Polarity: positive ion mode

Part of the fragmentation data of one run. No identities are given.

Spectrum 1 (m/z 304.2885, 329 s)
strong (>30%): 256.266
medium (5-30%): 88.075 105.945 118.089 122.082 153.024 199.061 215.888 221.927 223.939 228.158 240.094 241.202 250.914 257.269 260.921 270.902 285.123

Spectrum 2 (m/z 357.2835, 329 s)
strong (>30%): 91.053 105.073 107.089 109.104 119.084 121.104 163.076 195.133 215.177 235.161 247.174 261.188 274.901 282.866 301.157 319.654 321.953 334.853

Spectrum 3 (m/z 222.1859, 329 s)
strong (>30%): 102.943 116.932 117.936 120.081 134.943 138.952 140.959 150.961 152.953 158.973 174.986 176.985
medium (5-30%): 101.951 112.923 155.883 168.963 188.974 194.911

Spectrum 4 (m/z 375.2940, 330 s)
strong (>30%): 107.087 123.118 133.105 135.116 147.118 161.135 163.148 165.098 191.103 201.170 215.181 229.165 294.904 299.898 308.911 309.867 312.905 329.879

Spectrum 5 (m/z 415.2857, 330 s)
strong (>30%): 413.274 415.286
medium (5-30%): 121.109 175.148 215.149 223.174 243.175 251.980 298.894 312.880 321.878 334.872 335.868 336.863 352.865 358.290 372.881 372.941

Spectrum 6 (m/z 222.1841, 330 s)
strong (>30%): 116.931 119.962 122.951 128.952 134.947 135.970 140.959 141.956 152.955 153.969 155.921 158.973 170.005 170.966 176.982 183.923 197.940 203.037

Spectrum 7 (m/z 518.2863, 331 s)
strong (>30%): 429.238 447.246 448.249 449.260 465.260
medium (5-30%): 321.097 395.210 413.236 420.043 421.221 430.234 431.260 432.251 437.215 466.261 468.291 473.295 484.264

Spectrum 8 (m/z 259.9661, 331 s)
strong (>30%): 106.965 131.001 131.082 133.983 152.071 155.079 198.918 200.928 203.216 209.056 216.929 218.936 221.912 224.917 229.914 232.938 234.946 236.950

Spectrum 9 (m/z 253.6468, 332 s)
strong (>30%): 129.070 186.105 193.127 196.095 197.106 206.115 215.062 215.123 216.945 224.126 233.136 234.945
medium (5-30%): 116.038 153.034 185.104 203.101 225.121 239.938

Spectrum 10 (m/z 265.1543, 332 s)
strong (>30%): 161.134 196.098 197.106 215.121 224.126 233.135 242.143
medium (5-30%): 95.085 105.072 145.104 151.049 169.071 182.099 191.943 206.117 218.934 225.082 228.151

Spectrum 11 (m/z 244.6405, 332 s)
strong (>30%): 107.085 132.053 134.942 143.004 161.130 163.046 174.095 176.899 194.913 196.090 197.111 202.134 211.135 215.122 222.924 224.128 229.956 233.135

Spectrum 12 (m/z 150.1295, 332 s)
strong (>30%): 134.098 135.106
medium (5-30%): 94.070 104.048 107.081 108.074 117.071 118.068 118.967 119.071 120.084 121.089 133.080 136.110 138.101 150.129
weak (<5%): 109.032 139.064

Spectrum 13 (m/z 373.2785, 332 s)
strong (>30%): 99.047 145.102 163.112 175.158 177.176 213.165 233.123 234.082 253.147 276.890 280.068 284.045 286.014 309.263 312.935 318.865 336.880 354.890

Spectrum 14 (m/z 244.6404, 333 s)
strong (>30%): 101.948 139.076 158.080 158.972 165.082 174.101 176.081 178.086 207.147 210.938 213.907 214.936 215.949 224.126 225.126 230.931 231.934 239.937

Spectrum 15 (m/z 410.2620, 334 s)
strong (>30%): 352.883 370.883
medium (5-30%): 116.074 259.177 269.891 292.909 309.275 330.885 336.250 337.996 338.260 349.385 355.272 364.112 386.902 388.898 389.839 389.881

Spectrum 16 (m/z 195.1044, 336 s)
strong (>30%): 95.054 121.030
medium (5-30%): 112.927 115.005 118.950 122.033 123.966 126.953 134.946 138.952 139.041 140.960 143.946 149.067 170.961 174.879 174.977 189.059

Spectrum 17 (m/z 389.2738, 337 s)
strong (>30%): 145.102 146.107 147.119 148.118 149.137 161.136 171.117 173.132 197.136 199.150 213.165 217.161 243.141 307.249 325.256 326.252 335.233 353.252

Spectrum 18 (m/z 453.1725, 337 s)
strong (>30%): 145.104 152.090 205.161 210.093 230.935 298.916 299.126 316.913 317.853 318.881 332.861 334.869 350.387 359.248 415.225 433.242 451.245 453.170

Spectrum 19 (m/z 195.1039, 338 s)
strong (>30%): 93.033 107.960 121.030 124.110 152.951
medium (5-30%): 96.057 109.071 122.044 136.169 136.946 147.990 148.026 156.969 161.995 174.973
weak (<5%): 146.825

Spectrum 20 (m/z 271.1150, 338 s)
strong (>30%): 107.086 110.983 112.999 113.096 120.090 124.999 135.082 135.110 142.039 163.058 169.059 181.952 182.885 185.923 197.050 206.892 224.949 243.905

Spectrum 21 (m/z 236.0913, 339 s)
strong (>30%): 107.086 110.977 124.990 128.993 132.030 133.103 135.057 164.939 167.995 172.087 182.939 183.114 189.048 191.946 194.936 215.078 218.936 223.945

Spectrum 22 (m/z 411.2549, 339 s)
strong (>30%): 119.087 139.118 230.935 274.843 274.892 292.897 302.834 334.866 352.875 358.883 363.103 368.901 370.893 371.889 379.151
medium (5-30%): 336.096 336.867 351.905

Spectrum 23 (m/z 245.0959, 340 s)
strong (>30%): 87.016 98.974 107.084 114.031 115.035 134.948 135.081 147.040 164.081 164.988 170.145 184.961 194.909 203.148 204.919 208.950 223.930 230.935

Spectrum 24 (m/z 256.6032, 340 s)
strong (>30%): 95.059 140.920 155.923 176.943 177.060 182.095 194.912 209.952 216.122 216.936 218.937 218.999 219.105 223.936 232.932 234.939 238.265 251.084

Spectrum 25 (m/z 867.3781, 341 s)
strong (>30%): 437.202 453.171 454.180 455.173 517.318 558.614 616.707 654.774
medium (5-30%): 201.116 368.241 422.138 435.536 673.163 680.090 706.690 719.834 781.340 824.676

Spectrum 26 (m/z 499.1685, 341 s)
strong (>30%): 299.236 437.201 438.194 463.911
medium (5-30%): 273.150 295.088 301.122 331.903 353.160 354.857 361.190 362.838 371.360 409.348 428.392 452.824 453.157 454.070

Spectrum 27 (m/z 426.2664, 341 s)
strong (>30%): 285.246
medium (5-30%): 95.085 97.033 155.010 162.924 212.010 235.164 254.247 265.887 272.920 286.248 288.889 319.885 326.951 348.374 356.853 365.378 371.390

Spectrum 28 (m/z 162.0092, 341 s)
strong (>30%): 88.950 97.959 106.961 115.969 116.934 117.061 119.076 131.060 133.977 134.942 135.105 136.983 140.030 142.986 144.079 146.091 152.949 156.964

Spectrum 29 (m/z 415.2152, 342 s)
strong (>30%): 107.085 109.102 119.087 120.090 152.958 222.185 243.874 254.876 275.051 275.917 284.885 295.848 302.896 330.935 335.858 349.895 364.367 366.817

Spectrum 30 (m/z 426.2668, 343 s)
strong (>30%): 285.246
medium (5-30%): 109.104 147.047 151.086 211.214 254.882 255.257 256.215 295.153 311.878 319.935 326.724 328.828 330.393 332.229 342.850 386.855 387.865

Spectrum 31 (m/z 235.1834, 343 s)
strong (>30%): 97.994 99.984 119.085 135.949 147.006 155.924 157.016 160.913 168.930 182.936 183.912 191.949 198.919 200.834 200.950 202.950 212.915 217.931

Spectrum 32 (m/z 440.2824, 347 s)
strong (>30%): 109.105 149.130 177.160 197.078 217.062 231.080 263.853 279.236 299.263 338.875 352.065 357.284 416.254 438.204
medium (5-30%): 159.917 163.148 276.115 277.126

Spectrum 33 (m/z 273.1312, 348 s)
strong (>30%): 97.988 101.004 134.946 137.053 152.950 168.979 170.080 170.927 178.104 184.093 185.053 194.915 198.122 222.941 225.130 230.980 232.930 270.954

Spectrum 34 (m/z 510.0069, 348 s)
strong (>30%): 415.289 416.282
medium (5-30%): 180.046 299.274 307.270 330.280 352.069 372.907 407.196 408.981 425.777 427.355 431.244 432.233 433.301 449.262 460.851 479.246

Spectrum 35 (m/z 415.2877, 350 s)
strong (>30%): 413.268 415.287
medium (5-30%): 119.086 135.082 213.886 215.190 229.163 231.175 270.231 274.919 302.896 314.177 319.099 328.882 336.856 344.884 372.885 378.946

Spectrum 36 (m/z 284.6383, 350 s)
strong (>30%): 107.088 147.119 163.079 163.152 191.112 196.060 197.107 202.100 203.064 207.121 209.092 215.117 224.127 233.134 241.206 242.948 244.924 269.931

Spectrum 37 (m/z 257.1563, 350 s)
strong (>30%): 107.087 133.101 171.034 181.056 199.070 200.931 215.123 224.125 225.137 232.933 236.945 252.954
medium (5-30%): 121.103 159.114 167.042 185.109 201.164 217.166

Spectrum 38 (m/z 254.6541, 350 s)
strong (>30%): 121.103 147.118 177.086 187.154 195.071 198.924 199.065 201.163 203.143 205.098 206.116 213.076 215.124 224.128 227.096 231.936 233.127 234.944

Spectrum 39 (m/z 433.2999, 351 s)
strong (>30%): 105.072 121.065 272.897 278.910 291.887 294.904 302.094 312.919 319.387 334.864 341.882 349.862 361.391 370.873 370.907 386.835 400.326 429.328

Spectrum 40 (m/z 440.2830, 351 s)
strong (>30%): 299.262
medium (5-30%): 109.071 112.110 125.132 137.135 145.104 149.096 155.009 243.233 261.875 268.268 283.968 284.871 300.268 301.281 328.402 338.124 410.113

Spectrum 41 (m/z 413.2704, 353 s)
strong (>30%): 121.102 131.085 179.144 180.110 242.967 259.918 292.904 310.922 314.849 316.862 334.864 335.097 350.074 350.883 352.880 370.886 371.880 413.269

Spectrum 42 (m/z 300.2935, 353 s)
strong (>30%): 93.069 113.001 119.087 125.054 159.932 177.049 182.882 193.948 194.908 200.879 215.894 236.931 248.884 248.952 252.265 262.887 287.136 292.962

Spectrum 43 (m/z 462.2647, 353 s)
strong (>30%): 120.968 299.263 355.128 391.146 419.220
medium (5-30%): 123.121 145.106 171.039 293.869 300.261 314.897 318.204 337.123 339.117 372.719 402.199 410.184 460.368

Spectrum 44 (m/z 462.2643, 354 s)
strong (>30%): 120.968 299.257 300.264 355.136 391.150 419.220 420.222
medium (5-30%): 139.076 164.008 176.115 195.002 299.908 320.819 322.260 373.141 421.221 425.350 460.332

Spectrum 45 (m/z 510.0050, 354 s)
strong (>30%): 287.173 296.883 374.850 375.872 388.896 389.899 405.135 408.386 411.061 417.896 423.341 425.834 427.334 438.060 459.852 473.337 480.268 508.298

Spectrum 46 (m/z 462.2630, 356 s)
strong (>30%): 388.371 419.226
medium (5-30%): 121.093 134.113 168.093 195.005 229.187 238.143 273.848 330.848 350.316 352.891 356.373 365.877 372.861 373.237 391.878 398.842

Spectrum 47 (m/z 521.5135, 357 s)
strong (>30%): 229.112 235.087 421.243 435.184 457.844 478.233 480.491 496.238
medium (5-30%): 309.230 342.147 350.402 404.994 440.856 451.495 478.843 481.341 498.992 519.224

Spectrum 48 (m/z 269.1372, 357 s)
strong (>30%): 102.928 124.996 128.020 131.005 133.065 136.931 152.953 154.945 164.926 172.950 189.166 203.951 217.080 221.080 229.110 230.049 230.941 245.873

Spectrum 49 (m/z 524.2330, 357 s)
strong (>30%): 293.910 321.846 357.346 372.891 435.189 436.177
medium (5-30%): 107.966 142.025 220.961 234.950 300.925 342.896 399.081 399.164 404.918 422.015 478.235 494.795

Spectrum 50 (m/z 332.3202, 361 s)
strong (>30%): 284.300
medium (5-30%): 118.087 123.090 124.119 137.060 138.938 147.118 203.068 205.912 210.105 227.068 245.879 249.154 270.905 284.905 285.299 290.902 299.905

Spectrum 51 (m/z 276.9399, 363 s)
strong (>30%): 99.995 134.945 145.104 152.959 173.935 180.951 185.906 192.101 207.904 210.924 211.990 212.946 214.930 225.158 245.143 246.163 247.286 252.151

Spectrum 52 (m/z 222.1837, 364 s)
strong (>30%): 92.952 116.931 120.954 122.950 133.027 134.945 138.963 140.963 152.110 158.975 176.984 188.862 188.977 194.913
medium (5-30%): 142.973 152.950 168.965 174.987

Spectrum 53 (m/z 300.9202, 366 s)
strong (>30%): 149.062 162.979 197.075 211.087 212.240 212.922 214.903 214.933 226.942 227.044 231.137 231.928 243.141 252.923 258.277 269.920 270.915 281.896

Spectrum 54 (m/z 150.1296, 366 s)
strong (>30%): 134.097 135.105
medium (5-30%): 120.082 136.109 150.130
weak (<5%): 91.054 93.056 105.056 106.066 108.084 115.056 117.070 119.072 121.088 124.978 133.089 134.127 137.109

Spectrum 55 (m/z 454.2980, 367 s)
strong (>30%): 313.277
medium (5-30%): 104.081 117.097 131.108 136.121 175.153 187.168 219.178 239.240 241.044 257.252 262.243 282.279 306.861 310.915 314.284 321.850 395.859

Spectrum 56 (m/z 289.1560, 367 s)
strong (>30%): 118.920 136.932 154.944 161.990 172.957 190.021 191.186 192.961 210.968 212.918 223.891 228.952 229.099 230.935 240.899 241.112 248.916 264.936

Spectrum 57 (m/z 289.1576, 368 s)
strong (>30%): 118.924 122.911 134.950 134.994 136.931 154.942 172.950 186.906 198.898 210.968 212.915 223.070 232.868 243.097 244.947 246.988 248.947 252.929

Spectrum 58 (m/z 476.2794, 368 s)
strong (>30%): 164.010 195.002 313.277
medium (5-30%): 110.073 120.968 146.980 160.996 244.894 257.253 286.243 337.199 353.823 366.875 369.149 378.740 382.810 399.323 433.279

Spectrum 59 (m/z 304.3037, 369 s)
strong (>30%): 91.056 116.023 163.926 164.919 168.085 192.871 194.913 212.246 213.246 213.921 223.004 234.901 234.933 260.926 264.879 269.926 271.915 272.900

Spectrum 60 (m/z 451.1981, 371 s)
strong (>30%): 292.847 306.882 313.276 326.897 334.857 351.134 353.129 359.875 360.842 369.142 370.888 387.163 405.164 406.169 419.504 423.175 426.841 447.209

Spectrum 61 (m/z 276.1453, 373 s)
strong (>30%): 97.995 99.993 121.047 134.940 136.931 152.951 163.081 171.959 172.958 192.954 194.911 195.901 210.968 216.945 228.979 231.932 244.922 248.952

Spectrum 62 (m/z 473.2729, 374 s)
strong (>30%): 433.237
medium (5-30%): 95.088 123.117 176.993 189.136 231.152 236.894 277.098 351.137 351.152 387.151 387.157 405.167 410.161 415.230 423.173 434.266 438.343

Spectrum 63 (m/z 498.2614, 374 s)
strong (>30%): 95.090 167.982 184.079 186.077 216.989 241.032 367.878 394.083 400.334 400.920 406.863 437.206 438.201 446.178 455.222 498.258
medium (5-30%): 255.210 368.894

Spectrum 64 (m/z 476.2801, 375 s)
strong (>30%): 177.998 313.275 329.225 354.947 366.863 381.876 387.148 388.156 389.164 392.851 405.169 406.166 419.986 423.172 424.186 433.243 434.243 440.300

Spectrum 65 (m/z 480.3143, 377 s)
strong (>30%): 108.084 121.102 165.105 181.156 182.076 215.119 312.908 339.292 340.302 356.944 378.833 392.864 399.200 405.164 407.345 417.034 439.282 478.300

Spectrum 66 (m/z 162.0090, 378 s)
strong (>30%): 88.951 97.958 104.010 107.075 114.042 116.931 118.066 124.974 134.099 134.946 135.105 138.938 138.975 140.962 145.080 146.083 149.118 152.952

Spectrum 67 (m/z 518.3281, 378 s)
strong (>30%): 104.107 459.249
medium (5-30%): 143.104 193.095 355.869 362.390 379.174 390.846 394.834 405.307 407.176 428.854 432.873 457.818 460.249 468.849 481.337 487.351

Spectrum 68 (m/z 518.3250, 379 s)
strong (>30%): 104.111 146.983 201.125 298.899 314.279 325.279 330.382 342.847 345.209 356.914 373.845 405.351 423.849 429.930 432.492 459.254 460.257 518.332

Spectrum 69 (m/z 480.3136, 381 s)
strong (>30%): 165.092 235.139 308.300 339.293 340.297 372.212 376.772
medium (5-30%): 109.100 173.136 248.255 265.263 269.129 296.105 326.134 341.297 368.837 388.159 458.176

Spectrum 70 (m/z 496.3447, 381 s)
strong (>30%): 104.106 184.075
medium (5-30%): 107.087 215.949 279.871 282.953 308.894 342.928 380.086 389.843 399.331 411.375 420.177 420.863 437.199 450.827 477.151 477.294

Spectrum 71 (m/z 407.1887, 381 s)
strong (>30%): 105.074 233.202 240.081 242.930 279.891 280.841 290.895 292.993 321.257 327.883 337.221 341.238 341.283 346.090 348.854 351.177 375.097 378.853

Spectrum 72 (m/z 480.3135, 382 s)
strong (>30%): 109.100 155.017 339.293 340.300
medium (5-30%): 105.068 111.122 115.077 123.117 135.118 140.158 265.268 282.187 342.210 351.133 386.221 387.149 388.356 404.853

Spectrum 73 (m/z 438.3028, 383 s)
strong (>30%): 266.289
medium (5-30%): 183.017 198.057 237.118 251.160 261.898 297.047 301.001 301.050 310.912 323.280 339.241 358.876 378.264 382.861 391.244 434.834 438.299

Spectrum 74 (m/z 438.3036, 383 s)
strong (>30%): 266.288 267.284 284.300 347.929
medium (5-30%): 135.080 161.127 200.197 221.080 259.206 300.908 317.198 330.943 331.134 336.892 351.841 364.263 369.383 418.836
